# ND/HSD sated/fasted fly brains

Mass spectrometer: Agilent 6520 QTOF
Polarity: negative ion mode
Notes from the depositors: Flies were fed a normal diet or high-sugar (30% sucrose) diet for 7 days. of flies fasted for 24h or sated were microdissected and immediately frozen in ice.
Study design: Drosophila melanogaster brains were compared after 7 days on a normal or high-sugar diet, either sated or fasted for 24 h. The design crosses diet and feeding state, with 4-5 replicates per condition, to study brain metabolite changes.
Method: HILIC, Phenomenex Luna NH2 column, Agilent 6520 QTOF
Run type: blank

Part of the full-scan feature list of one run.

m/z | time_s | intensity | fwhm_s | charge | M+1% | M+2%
235.181 | 2005 | 8.7e2 | 41 | - | - | -
214.914 | 2006 | 6.7e2 | 7 | - | - | -
354.856 | 2007 | 6.0e2 | 10 | - | - | -
209.065 | 2008 | 9.4e2 | 13 | - | - | -
272.884 | 2008 | 7.1e2 | 14 | - | - | -
174.059 | 2008 | 5.7e2 | 69 | - | - | -
212.072 | 2008 | 5.7e2 | 24 | - | - | -
477.842 | 2009 | 7.2e2 | 30 | - | - | -
260.917 | 2009 | 6.6e2 | 10 | - | - | -
517.852 | 2010 | 1.1e3 | 83 | - | - | -
380.905 | 2010 | 9.7e2 | 21 | - | - | -
209.068 | 2010 | 7.9e2 | 35 | - | - | -
173.076 | 2010 | 6.0e2 | 16 | - | - | -
794.009 | 2010 | 6.0e2 | 24 | - | - | -
257.925 | 2011 | 1.3e3 | 71 | - | - | -
415.875 | 2011 | 1.0e3 | 78 | - | - | -
141.017 | 2011 | 6.6e2 | 11 | - | - | -
612.790 | 2011 | 5.4e2 | 19 | - | - | -
171.138 | 2012 | 1.1e3 | 17 | - | - | -
272.880 | 2012 | 6.8e2 | 12 | - | - | -
594.773 | 2012 | 6.7e2 | 25 | - | - | -
196.903 | 2013 | 7.0e2 | 14 | - | - | -
441.868 | 2013 | 6.7e2 | 14 | - | - | -
275.103 | 2013 | 5.6e2 | 14 | - | - | -
458.827 | 2014 | 9.4e2 | 27 | - | - | -
261.059 | 2014 | 5.6e2 | 62 | - | - | -
580.810 | 2015 | 6.3e2 | 8 | - | - | -
121.030 | 2016 | 8.4e2 | 112 | - | - | -
330.917 | 2017 | 7.8e2 | 27 | - | - | -
499.843 | 2017 | 6.2e2 | 17 | - | - | -
357.996 | 2017 | 5.4e2 | 10 | - | - | -
413.879 | 2018 | 8.4e2 | 13 | - | - | -
1042.044 | 2018 | 7.2e2 | 32 | - | - | -
594.780 | 2019 | 6.1e2 | 6 | - | - | -
314.900 | 2022 | 7.2e2 | 10 | - | - | -
253.020 | 2023 | 1.1e3 | 55 | - | - | -
358.879 | 2023 | 7.1e2 | 29 | - | - | -
441.875 | 2023 | 6.8e2 | 19 | - | - | -
417.073 | 2023 | 6.4e2 | 9 | - | - | -
477.837 | 2023 | 6.0e2 | 9 | - | - | -
